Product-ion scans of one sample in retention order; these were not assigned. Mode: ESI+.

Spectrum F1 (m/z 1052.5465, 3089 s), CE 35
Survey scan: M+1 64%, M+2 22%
m/z 326.249 intensidad 2, m/z 471.316 intensidad 3, m/z 491.280 intensidad 21, m/z 492.434 intensidad 5, m/z 562.318 intensidad 5
m/z 570.349 intensidad 11, m/z 571.402 intensidad 3, m/z 735.418 intensidad 100, m/z 736.471 intensidad 40, m/z 788.410 intensidad 9
m/z 789.475 intensidad 5, m/z 806.404 intensidad 28, m/z 807.467 intensidad 10, m/z 869.478 intensidad 2, m/z 887.460 intensidad 48
m/z 888.547 intensidad 22, m/z 1034.471 intensidad 4, m/z 1035.592 intensidad 3

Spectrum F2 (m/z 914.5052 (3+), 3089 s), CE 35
m/z 635.362 intensidad 3, m/z 653.442 intensidad 2, m/z 843.021 intensidad 8, m/z 1032.640 intensidad 3, m/z 1045.091 intensidad 4
m/z 1057.745 intensidad 8, m/z 1819.364 intensidad 4, m/z 1863.083 intensidad 2, m/z 1865.819 intensidad 16, m/z 1881.659 intensidad 3
m/z 1892.230 intensidad 4, m/z 1900.638 intensidad 3, m/z 1905.489 intensidad 6, m/z 1910.945 intensidad 2, m/z 1919.344 intensidad 18
m/z 1937.420 intensidad 17, m/z 1938.690 intensidad 17, m/z 1948.952 intensidad 2, m/z 1950.548 intensidad 5, m/z 1952.969 intensidad 4
m/z 1959.474 intensidad 18, m/z 1965.176 intensidad 23, m/z 1967.021 intensidad 5, m/z 1970.364 intensidad 5, m/z 1974.347 intensidad 20
m/z 1979.493 intensidad 5, m/z 1980.211 intensidad 3, m/z 1987.771 intensidad 27, m/z 1988.860 intensidad 9, m/z 1992.018 intensidad 100
m/z 1992.888 intensidad 10, m/z 1995.076 intensidad 6, m/z 1996.662 intensidad 5, m/z 1997.281 intensidad 2, m/z 1998.604 intensidad 11
m/z 1999.833 intensidad 5

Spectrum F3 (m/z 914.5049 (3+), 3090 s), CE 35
m/z 475.327 intensidad 14, m/z 583.456 intensidad 8, m/z 635.404 intensidad 18, m/z 636.556 intensidad 8, m/z 653.393 intensidad 86
m/z 654.373 intensidad 7, m/z 793.370 intensidad 11, m/z 834.493 intensidad 14, m/z 843.040 intensidad 98, m/z 858.921 intensidad 7
m/z 864.916 intensidad 91, m/z 933.509 intensidad 8, m/z 960.666 intensidad 12, m/z 970.444 intensidad 28, m/z 971.149 intensidad 6
m/z 1032.618 intensidad 69, m/z 1033.561 intensidad 15, m/z 1036.278 intensidad 6, m/z 1045.007 intensidad 100, m/z 1045.695 intensidad 34
m/z 1057.586 intensidad 99, m/z 1058.581 intensidad 13, m/z 1070.180 intensidad 8, m/z 1134.226 intensidad 44, m/z 1156.509 intensidad 15
m/z 1296.794 intensidad 14, m/z 1614.936 intensidad 18, m/z 1615.925 intensidad 8, m/z 1684.925 intensidad 14, m/z 1846.622 intensidad 11
m/z 1957.725 intensidad 18, m/z 1963.490 intensidad 36, m/z 1966.189 intensidad 39, m/z 1977.591 intensidad 6, m/z 1991.695 intensidad 8
m/z 1992.352 intensidad 28

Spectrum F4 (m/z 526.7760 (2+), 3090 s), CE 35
m/z 166.047 intensidad 7, m/z 247.038 intensidad 4, m/z 265.147 intensidad 4, m/z 318.179 intensidad 11, m/z 394.378 intensidad 3
m/z 430.167 intensidad 3, m/z 444.208 intensidad 19, m/z 491.356 intensidad 55, m/z 534.285 intensidad 3, m/z 562.284 intensidad 69
m/z 638.362 intensidad 2, m/z 659.407 intensidad 3, m/z 735.435 intensidad 27, m/z 788.344 intensidad 27, m/z 806.537 intensidad 5
m/z 887.452 intensidad 100, m/z 935.492 intensidad 2

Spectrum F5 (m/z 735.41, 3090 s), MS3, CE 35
m/z 227.066 intensidad 7, m/z 245.149 intensidad 4, m/z 265.361 intensidad 4, m/z 326.144 intensidad 22, m/z 425.441 intensidad 9
m/z 453.200 intensidad 7, m/z 471.273 intensidad 13, m/z 473.308 intensidad 3, m/z 491.343 intensidad 94, m/z 542.382 intensidad 14
m/z 552.359 intensidad 3, m/z 570.338 intensidad 100, m/z 638.265 intensidad 4, m/z 717.426 intensidad 10

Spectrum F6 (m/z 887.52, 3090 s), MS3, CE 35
m/z 397.333 intensidad 5, m/z 420.021 intensidad 8, m/z 425.376 intensidad 13, m/z 453.336 intensidad 9, m/z 458.366 intensidad 6
m/z 471.253 intensidad 19, m/z 473.253 intensidad 9, m/z 524.118 intensidad 7, m/z 526.306 intensidad 6, m/z 528.028 intensidad 7
m/z 534.416 intensidad 7, m/z 544.514 intensidad 6, m/z 552.377 intensidad 8, m/z 562.414 intensidad 11, m/z 570.328 intensidad 31
m/z 575.305 intensidad 5, m/z 615.349 intensidad 7, m/z 623.383 intensidad 5, m/z 625.411 intensidad 7, m/z 633.336 intensidad 6
m/z 641.388 intensidad 21, m/z 643.361 intensidad 79, m/z 661.431 intensidad 24, m/z 689.374 intensidad 5, m/z 699.461 intensidad 10
m/z 717.517 intensidad 9, m/z 740.675 intensidad 14, m/z 742.189 intensidad 5, m/z 745.294 intensidad 30, m/z 770.361 intensidad 13
m/z 772.382 intensidad 11, m/z 788.268 intensidad 24, m/z 790.176 intensidad 7, m/z 816.476 intensidad 26, m/z 859.493 intensidad 100
m/z 869.496 intensidad 60

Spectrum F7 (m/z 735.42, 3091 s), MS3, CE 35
m/z 227.063 intensidad 7, m/z 326.207 intensidad 30, m/z 425.311 intensidad 12, m/z 453.253 intensidad 4, m/z 471.323 intensidad 16
m/z 473.335 intensidad 3, m/z 491.302 intensidad 100, m/z 542.440 intensidad 15, m/z 552.239 intensidad 4, m/z 570.367 intensidad 91
m/z 638.360 intensidad 8, m/z 717.499 intensidad 10

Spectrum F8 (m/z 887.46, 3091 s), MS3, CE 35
m/z 326.028 intensidad 14, m/z 417.146 intensidad 3, m/z 425.288 intensidad 9, m/z 453.257 intensidad 12, m/z 455.362 intensidad 9
m/z 471.293 intensidad 19, m/z 526.346 intensidad 12, m/z 528.392 intensidad 3, m/z 536.188 intensidad 5, m/z 542.356 intensidad 4
m/z 552.171 intensidad 6, m/z 562.214 intensidad 14, m/z 570.430 intensidad 16, m/z 572.262 intensidad 11, m/z 600.505 intensidad 7
m/z 616.687 intensidad 4, m/z 623.290 intensidad 9, m/z 625.590 intensidad 11, m/z 641.484 intensidad 19, m/z 643.435 intensidad 35
m/z 661.405 intensidad 27, m/z 674.308 intensidad 4, m/z 695.463 intensidad 6, m/z 717.230 intensidad 14, m/z 722.574 intensidad 11
m/z 740.363 intensidad 4, m/z 744.369 intensidad 5, m/z 745.149 intensidad 8, m/z 770.336 intensidad 16, m/z 788.492 intensidad 21
m/z 800.252 intensidad 4, m/z 816.416 intensidad 20, m/z 842.201 intensidad 9, m/z 851.478 intensidad 10, m/z 859.551 intensidad 100
m/z 869.422 intensidad 74

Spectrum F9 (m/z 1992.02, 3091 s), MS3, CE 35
m/z 1837.213 intensidad 3, m/z 1874.516 intensidad 3, m/z 1879.248 intensidad 4, m/z 1893.722 intensidad 5, m/z 1914.960 intensidad 3
m/z 1918.788 intensidad 7, m/z 1929.528 intensidad 16, m/z 1930.407 intensidad 8, m/z 1940.464 intensidad 2, m/z 1943.831 intensidad 4
m/z 1944.643 intensidad 2, m/z 1950.817 intensidad 4, m/z 1951.521 intensidad 10, m/z 1956.169 intensidad 11, m/z 1958.317 intensidad 9
m/z 1959.325 intensidad 6, m/z 1964.219 intensidad 5, m/z 1970.199 intensidad 3, m/z 1974.007 intensidad 85, m/z 1975.160 intensidad 71
m/z 1979.618 intensidad 15, m/z 1981.492 intensidad 12, m/z 1982.680 intensidad 9, m/z 1983.544 intensidad 3, m/z 1984.773 intensidad 100
m/z 1985.388 intensidad 3, m/z 1989.513 intensidad 17

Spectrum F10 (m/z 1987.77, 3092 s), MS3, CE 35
m/z 1757.583 intensidad 4, m/z 1815.685 intensidad 3, m/z 1825.498 intensidad 2, m/z 1841.826 intensidad 3, m/z 1846.458 intensidad 4
m/z 1849.248 intensidad 31, m/z 1863.320 intensidad 30, m/z 1880.508 intensidad 21, m/z 1911.571 intensidad 12, m/z 1914.373 intensidad 7
m/z 1921.220 intensidad 42, m/z 1930.732 intensidad 2, m/z 1932.770 intensidad 66, m/z 1933.396 intensidad 3, m/z 1935.372 intensidad 2
m/z 1942.542 intensidad 14, m/z 1946.115 intensidad 100, m/z 1949.800 intensidad 15, m/z 1951.517 intensidad 6, m/z 1958.458 intensidad 25
m/z 1959.413 intensidad 6, m/z 1967.617 intensidad 22, m/z 1968.738 intensidad 3, m/z 1969.467 intensidad 3, m/z 1970.702 intensidad 7
m/z 1973.911 intensidad 21, m/z 1977.587 intensidad 48, m/z 1982.888 intensidad 15, m/z 1985.826 intensidad 10

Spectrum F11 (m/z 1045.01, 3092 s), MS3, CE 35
m/z 373.327 intensidad 16, m/z 835.125 intensidad 31, m/z 963.844 intensidad 41, m/z 1014.653 intensidad 100

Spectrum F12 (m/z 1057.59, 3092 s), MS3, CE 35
m/z 326.151 intensidad 4, m/z 379.646 intensidad 4, m/z 425.053 intensidad 5, m/z 427.367 intensidad 3, m/z 453.417 intensidad 13
m/z 455.472 intensidad 7, m/z 475.389 intensidad 3, m/z 486.606 intensidad 4, m/z 527.578 intensidad 7, m/z 555.297 intensidad 3
m/z 563.126 intensidad 6, m/z 566.234 intensidad 16, m/z 583.380 intensidad 100, m/z 584.501 intensidad 2, m/z 652.875 intensidad 11
m/z 655.823 intensidad 3, m/z 662.784 intensidad 5, m/z 678.196 intensidad 5, m/z 783.399 intensidad 3, m/z 792.300 intensidad 16
m/z 809.546 intensidad 31, m/z 867.787 intensidad 2, m/z 880.735 intensidad 24, m/z 890.718 intensidad 7, m/z 891.543 intensidad 21
m/z 908.529 intensidad 75, m/z 926.692 intensidad 11, m/z 943.750 intensidad 4, m/z 1039.908 intensidad 10, m/z 1040.800 intensidad 10

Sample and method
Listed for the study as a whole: food metagenome, blank sample
Instrument: LTQ-FT (Thermo Fisher Scientific)
Run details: organism: food metagenome; food: Cheeses (processed)
Project: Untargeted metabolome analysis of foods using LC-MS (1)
